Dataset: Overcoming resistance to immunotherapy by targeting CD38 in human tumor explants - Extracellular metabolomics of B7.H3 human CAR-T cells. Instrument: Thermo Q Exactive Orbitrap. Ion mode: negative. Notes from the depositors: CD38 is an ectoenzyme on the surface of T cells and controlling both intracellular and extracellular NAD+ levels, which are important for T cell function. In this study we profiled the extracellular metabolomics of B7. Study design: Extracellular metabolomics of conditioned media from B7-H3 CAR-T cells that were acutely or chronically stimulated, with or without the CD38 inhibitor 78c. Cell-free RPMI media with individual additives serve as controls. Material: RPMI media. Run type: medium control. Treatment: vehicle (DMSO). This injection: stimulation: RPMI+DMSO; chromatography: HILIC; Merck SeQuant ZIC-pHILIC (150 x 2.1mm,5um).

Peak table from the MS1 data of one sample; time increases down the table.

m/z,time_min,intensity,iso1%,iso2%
435.078,9.22,8.3e5,-,-
511.111,9.22,5.5e5,-,-
453.105,9.22,4.7e5,-,-
185.045,9.22,4.7e5,-,-
307.047,9.22,4.3e5,-,-
146.046,9.22,3.9e5,-,-
164.083,9.22,3.7e5,-,-
365.136,9.22,3.5e5,-,-
335.095,9.22,3.2e5,-,-
197.045,9.22,3.0e5,-,-
164.056,9.22,2.9e5,-,-
394.104,9.22,2.7e5,-,-
203.020,9.24,2.7e6,-,-
245.030,9.24,2.2e6,-,-
350.078,9.24,1.4e6,-,-
361.007,9.24,1.1e6,-,-
227.064,9.24,9.0e5,-,-
535.156,9.24,8.9e5,-,-
282.033,9.24,8.9e5,-,-
239.065,9.24,8.5e5,-,-
123.009,9.24,7.7e5,-,-
349.077,9.24,7.4e5,-,-
184.061,9.24,5.5e5,-,-
371.072,9.24,5.4e5,-,-
109.029,9.24,4.9e5,-,-
101.021,9.24,4.5e5,-,-
126.019,9.24,4.2e5,-,-
397.079,9.24,4.2e5,-,-
164.028,9.24,4.1e5,-,-
204.056,9.24,4.0e5,-,-
162.056,9.24,3.9e5,-,-
377.072,9.24,3.7e5,-,-
139.003,9.24,3.6e5,-,-
169.050,9.24,3.5e5,-,-
243.050,9.24,3.2e5,-,-
111.045,9.24,2.9e5,-,-
245.012,9.24,2.8e5,-,-
360.011,9.24,2.8e5,-,-
323.079,9.26,2.8e6,12,-
333.111,9.26,2.7e6,18,-
495.163,9.26,1.6e6,22,-
320.067,9.26,1.3e6,-,-
321.080,9.26,1.0e6,-,-
175.061,9.26,9.9e5,-,-
205.017,9.26,9.1e5,-,-
378.085,9.26,8.3e5,-,-
322.083,9.26,7.6e5,-,-
348.074,9.26,6.3e5,-,-
315.100,9.26,5.3e5,-,-
139.040,9.26,5.3e5,-,-
153.067,9.26,4.6e5,-,-
283.264,9.26,4.1e5,-,-
435.142,9.26,3.9e5,-,-
627.222,9.26,3.9e5,-,-
471.079,9.26,3.8e5,-,-
329.087,9.28,1.2e6,-,-
227.103,9.28,1.1e6,-,-
300.120,9.28,9.4e5,-,-
332.114,9.28,7.9e5,-,-
365.090,9.28,5.8e5,-,-
371.083,9.28,5.8e5,-,-
395.083,9.28,5.8e5,-,-
494.167,9.28,4.5e5,-,-
362.090,9.28,4.3e5,-,-
571.150,9.28,3.7e5,-,-
377.088,9.28,3.4e5,-,-
363.056,9.28,3.2e5,-,-
151.040,9.28,3.1e5,-,-
181.050,9.28,2.8e5,-,-
378.073,9.30,2.6e6,-,-
109.040,9.30,2.3e6,-,-
116.071,9.30,1.6e6,-,-
125.035,9.30,1.5e6,-,-
101.072,9.30,1.5e6,-,-
459.169,9.30,1.5e6,39,29
275.088,9.30,6.3e5,-,-
507.127,9.30,6.0e5,-,-
333.063,9.30,5.7e5,-,-
481.148,9.30,5.6e5,-,-
352.077,9.30,5.2e5,-,-
187.072,9.30,5.0e5,-,-
135.056,9.30,4.3e5,-,-
128.048,9.30,4.0e5,-,-
649.216,9.30,3.7e5,-,-
138.020,9.30,3.5e5,-,-
356.149,9.30,3.4e5,-,-
185.041,9.30,3.3e5,-,-
303.035,9.30,3.1e5,-,-
291.131,9.32,2.5e6,17,-
247.093,9.32,1.6e6,-,-
95.980,9.32,1.4e6,-,-
98.025,9.32,9.9e5,-,-
449.122,9.32,9.1e5,-,-
181.038,9.32,8.1e5,-,-
188.104,9.32,7.7e5,-,-
217.083,9.32,6.3e5,-,-
87.045,9.32,5.7e5,-,-
180.066,9.32,5.4e5,-,-
230.066,9.32,3.7e5,-,-
377.002,9.32,3.4e5,-,-
84.045,9.32,3.4e5,-,-
481.164,9.34,1.4e6,20,-
267.047,9.34,1.2e6,-,-
245.077,9.34,9.3e5,-,-
165.019,9.34,9.2e5,-,-
215.067,9.34,8.9e5,-,-
183.017,9.34,8.1e5,-,-
433.079,9.34,6.7e5,-,-
458.125,9.34,6.7e5,-,-
218.067,9.34,6.5e5,-,-
263.040,9.34,5.0e5,-,-
319.027,9.34,4.9e5,-,-
298.028,9.34,4.6e5,-,-
130.039,9.34,3.8e5,-,-
80.965,9.34,3.6e5,-,-
448.125,9.34,3.0e5,-,-
97.040,9.34,2.9e5,-,-
99.045,9.36,1.5e6,-,-
299.024,9.36,1.2e6,-,-
454.136,9.36,5.6e5,-,-
395.063,9.36,5.4e5,-,-
259.057,9.36,4.7e5,-,-
229.044,9.36,4.6e5,-,-
168.015,9.36,4.2e5,-,-
399.095,9.36,4.2e5,-,-
209.093,9.36,4.1e5,-,-
115.059,9.36,2.8e5,-,-
100.040,9.38,2.4e6,-,-
292.058,9.38,9.7e5,-,-
294.993,9.38,8.4e5,-,-
121.029,9.38,8.0e5,-,-
257.077,9.38,6.1e5,-,-
289.067,9.38,4.2e5,-,-
169.098,9.38,2.9e5,-,-
293.997,9.38,2.7e5,-,-
362.078,9.39,2.4e6,-,-
319.078,9.39,8.9e5,-,-
203.067,9.39,5.3e5,-,-
136.040,9.39,4.3e5,-,-
277.115,9.39,3.9e5,-,-
445.153,9.39,3.7e5,-,-
137.072,9.39,3.1e5,-,-
142.998,9.41,2.7e6,-,-
175.016,9.41,1.3e6,-,-
311.109,9.41,1.3e6,-,-
130.998,9.41,9.5e5,-,-
208.986,9.41,7.4e5,-,-
278.051,9.41,5.6e5,-,-
231.062,9.41,5.6e5,-,-
343.076,9.41,5.3e5,-,-
348.062,9.41,5.2e5,-,-
337.089,9.41,4.9e5,-,-
174.013,9.41,3.6e5,-,-
271.003,9.41,3.0e5,-,-
450.106,9.41,2.9e5,-,-
349.058,9.43,2.1e6,15,-
175.013,9.43,7.3e5,-,-
111.020,9.43,7.2e5,-,-
253.002,9.43,7.0e5,-,-
315.071,9.43,3.5e5,-,-
431.138,9.43,2.7e5,-,-
275.021,9.43,2.7e5,-,-
445.090,9.43,2.7e5,-,-
133.014,9.45,2.6e6,-,-
226.996,9.45,2.1e6,12,38
95.025,9.45,1.3e6,-,-
452.095,9.45,1.0e6,-,-
356.976,9.45,9.8e5,-,-
319.047,9.45,9.6e5,-,-
126.056,9.45,8.8e5,-,-
300.039,9.45,7.2e5,-,-
323.073,9.45,6.6e5,-,-
222.043,9.45,6.1e5,-,-
374.054,9.45,5.4e5,31,-
278.042,9.45,5.2e5,-,-
307.030,9.45,4.0e5,-,-
169.002,9.45,3.1e5,-,-
153.028,9.47,2.6e6,-,-
285.081,9.47,2.4e6,12,-
316.036,9.47,1.8e6,-,-
339.057,9.47,1.7e6,17,-
374.041,9.47,1.5e6,-,-
132.043,9.47,8.8e5,-,-
123.056,9.47,8.3e5,-,-
278.002,9.47,6.8e5,-,-
305.062,9.47,6.2e5,-,-
329.032,9.47,6.1e5,-,-
361.058,9.47,6.0e5,-,-
345.027,9.47,4.9e5,-,-
103.999,9.47,4.4e5,-,-
171.026,9.47,4.0e5,-,-
357.027,9.47,3.9e5,-,-
325.041,9.47,3.9e5,-,-
285.069,9.47,3.2e5,-,-
341.072,9.47,3.1e5,-,-
443.078,9.47,3.0e5,-,-
366.068,9.47,2.8e5,-,-
355.979,9.47,2.7e5,-,-
278.998,9.49,2.3e6,-,-
201.021,9.49,1.1e6,-,-
309.080,9.49,1.0e6,-,-
108.045,9.49,9.5e5,-,-
329.060,9.49,8.6e5,-,-
346.046,9.49,7.8e5,-,-
131.042,9.49,6.0e5,-,-
335.042,9.49,5.8e5,-,-
333.027,9.49,5.6e5,-,-
165.067,9.49,5.1e5,-,-
123.902,9.49,4.5e5,-,-
121.040,9.49,3.4e5,-,-
188.020,9.49,3.2e5,-,-
112.988,9.49,3.0e5,-,-
301.055,9.49,2.8e5,-,-
507.079,9.49,2.6e5,-,-
309.046,9.51,6.6e5,-,-
189.004,9.51,4.0e5,-,-
453.099,9.51,3.5e5,-,-
188.056,9.53,4.2e5,-,-
96.009,9.53,3.9e5,-,-
355.052,9.53,3.7e5,-,-
157.050,9.53,3.6e5,-,-
362.036,9.55,2.4e6,-,-
337.077,9.55,5.9e5,-,-
345.937,9.55,3.0e5,-,-
353.072,9.55,2.7e5,-,-
349.041,9.57,4.7e5,-,-
307.066,9.57,2.9e5,-,-
866.357,9.59,1.3e6,90,-
385.062,9.59,4.1e5,-,-
577.233,9.61,9.0e5,81,-
432.924,9.61,5.1e5,-,-
201.099,9.61,4.6e5,-,-
247.081,9.61,2.9e5,-,-
337.041,9.62,1.2e6,-,-
432.673,9.62,6.9e5,39,-
258.920,9.62,4.0e5,-,-
257.030,9.62,2.8e5,-,-
243.062,9.64,5.6e5,-,-
194.045,9.64,4.0e5,-,-
369.046,9.64,2.6e5,-,-
265.083,9.68,1.9e6,-,-
324.093,9.68,1.2e6,-,-
166.054,9.68,7.4e5,-,-
229.046,9.68,3.2e5,-,-
258.070,9.68,2.8e5,-,-
323.062,9.70,2.5e6,-,-
379.069,9.70,2.5e6,15,-
365.053,9.70,1.6e6,15,-
193.035,9.70,1.2e6,-,-
175.061,9.70,8.1e5,-,-
232.924,9.70,7.7e5,-,-
343.031,9.70,7.6e5,-,-
177.040,9.70,7.2e5,-,-
351.074,9.70,7.1e5,-,-
378.073,9.70,6.3e5,-,-
364.057,9.70,4.6e5,-,-
204.051,9.70,4.1e5,-,-
307.114,9.70,4.0e5,-,-
208.934,9.70,2.8e5,-,-
272.086,9.70,2.8e5,-,-
377.086,9.70,2.7e5,-,-
209.030,9.72,1.5e6,-,-
201.040,9.72,1.4e6,11,-
171.030,9.72,9.6e5,-,-
284.098,9.72,9.6e5,-,-
257.033,9.72,9.5e5,-,-
153.019,9.72,7.4e5,-,-
108.045,9.72,7.1e5,-,-
236.988,9.72,5.1e5,-,-
291.072,9.72,4.5e5,-,-
289.067,9.72,3.4e5,-,-
219.051,9.74,2.4e6,10,-
390.981,9.74,1.4e6,16,-
203.019,9.74,1.4e6,-,-
231.059,9.74,1.2e6,-,-
278.000,9.74,8.2e5,-,-
251.040,9.74,7.2e5,-,-
285.986,9.74,6.6e5,-,-
216.051,9.74,4.9e5,-,-
144.028,9.74,4.0e5,-,-
144.015,9.74,3.9e5,-,-
364.985,9.74,3.8e5,-,-
233.030,9.74,3.3e5,-,-
533.135,9.74,3.2e5,-,-
332.976,9.74,3.0e5,-,-
88.012,9.74,2.7e5,-,-
442.962,9.74,2.7e5,-,-
305.051,9.76,1.6e6,13,-
304.048,9.76,1.6e6,-,-
214.048,9.76,1.2e6,-,-
217.063,9.76,9.6e5,-,-
351.104,9.76,8.9e5,-,-
382.100,9.76,7.6e5,-,-
234.062,9.76,6.5e5,-,-
77.028,9.76,6.2e5,-,-
245.046,9.76,5.0e5,-,-
314.965,9.76,4.6e5,-,-
248.041,9.76,4.6e5,-,-
159.041,9.76,4.5e5,-,-
208.009,9.76,3.8e5,-,-
292.084,9.76,3.6e5,-,-
185.009,9.76,3.5e5,-,-
324.065,9.76,3.5e5,-,-
264.053,9.76,3.2e5,-,-
290.069,9.76,3.1e5,-,-
351.037,9.76,3.0e5,-,-
183.030,9.76,2.9e5,-,-
72.009,9.76,2.9e5,-,-
169.014,9.76,2.7e5,-,-
195.077,9.76,2.6e5,-,-
246.042,9.78,1.8e6,-,-
108.042,9.78,1.3e6,-,-
276.053,9.78,9.5e5,-,-
363.037,9.78,9.0e5,-,-
391.088,9.78,7.7e5,-,-
273.070,9.78,6.8e5,-,-
320.062,9.78,6.2e5,-,-
427.036,9.78,4.8e5,-,-
200.056,9.78,4.0e5,-,-
266.998,9.78,3.8e5,-,-
303.052,9.78,3.7e5,-,-
220.028,9.78,3.5e5,-,-
216.067,9.78,3.1e5,-,-
275.056,9.78,3.1e5,-,-
295.052,9.78,2.7e5,-,-
344.976,9.80,4.7e5,-,-
229.035,9.80,3.7e5,-,-
240.062,9.80,3.4e5,-,-
257.030,9.80,3.3e5,-,-
262.056,9.80,3.1e5,-,-
362.041,9.80,2.8e5,-,-
372.971,9.82,1.8e6,15,-
319.078,9.82,1.8e6,-,-
409.099,9.82,1.3e6,-,-
321.046,9.82,9.8e5,-,-
215.019,9.82,6.7e5,-,-
152.002,9.82,5.4e5,-,-
377.073,9.82,5.1e5,-,-
333.046,9.82,4.8e5,-,-
292.067,9.82,4.4e5,-,-
249.061,9.82,3.5e5,-,-
167.046,9.82,2.8e5,-,-
146.038,9.84,5.9e5,-,-
371.974,9.84,4.9e5,-,-
405.067,9.84,4.2e5,-,-
276.072,9.84,3.5e5,-,-
202.072,9.84,3.2e5,-,-
360.055,9.84,3.2e5,-,-
337.063,9.86,1.4e6,-,-
205.035,9.86,4.1e5,-,-
331.055,9.86,3.9e5,-,-
337.050,9.86,3.7e5,-,-
232.046,9.86,3.0e5,-,-
320.011,9.86,2.8e5,-,-
290.051,9.87,1.1e6,-,-
255.233,9.87,9.5e5,-,-
198.954,9.87,8.5e5,-,-
134.049,9.87,7.7e5,-,-
144.006,9.87,7.1e5,-,-
186.025,9.87,6.1e5,-,-
359.044,9.87,5.6e5,-,-
321.094,9.87,4.7e5,-,-
231.014,9.87,4.1e5,-,-
172.061,9.87,3.9e5,-,-
218.067,9.87,3.6e5,-,-
488.161,9.87,3.4e5,-,-
232.082,9.87,3.3e5,-,-
139.003,9.87,3.0e5,-,-
130.087,9.89,2.6e6,-,-
297.022,9.89,1.6e6,-,-
107.066,9.89,6.0e5,-,-
162.041,9.89,5.8e5,-,-
187.025,9.89,5.7e5,-,-
228.051,9.89,4.3e5,-,-
151.056,9.89,4.1e5,-,-
250.019,9.89,3.9e5,-,-
353.036,9.89,3.7e5,-,-
450.948,9.89,3.4e5,-,-
321.141,9.89,3.0e5,-,-
267.011,9.91,2.5e6,8,10
275.040,9.91,1.7e6,10,-
343.124,9.91,5.9e5,-,-
274.056,9.91,5.6e5,-,-
184.001,9.91,5.5e5,-,-
198.040,9.91,3.0e5,-,-
244.046,9.91,2.8e5,-,-
186.040,9.93,2.1e6,-,-
189.040,9.95,6.2e5,-,-
327.047,9.95,5.3e5,-,-
132.040,9.95,2.9e5,-,-
182.009,9.95,2.7e5,-,-
301.065,9.97,1.6e6,13,-
267.072,9.97,4.6e5,-,-
257.125,9.97,3.7e5,-,-
323.047,9.97,3.4e5,-,-
271.057,9.99,3.7e5,-,-
265.056,10.01,1.5e6,10,-
270.988,10.01,9.7e5,-,-
160.061,10.03,1.6e6,-,-
133.027,10.03,5.5e5,-,-
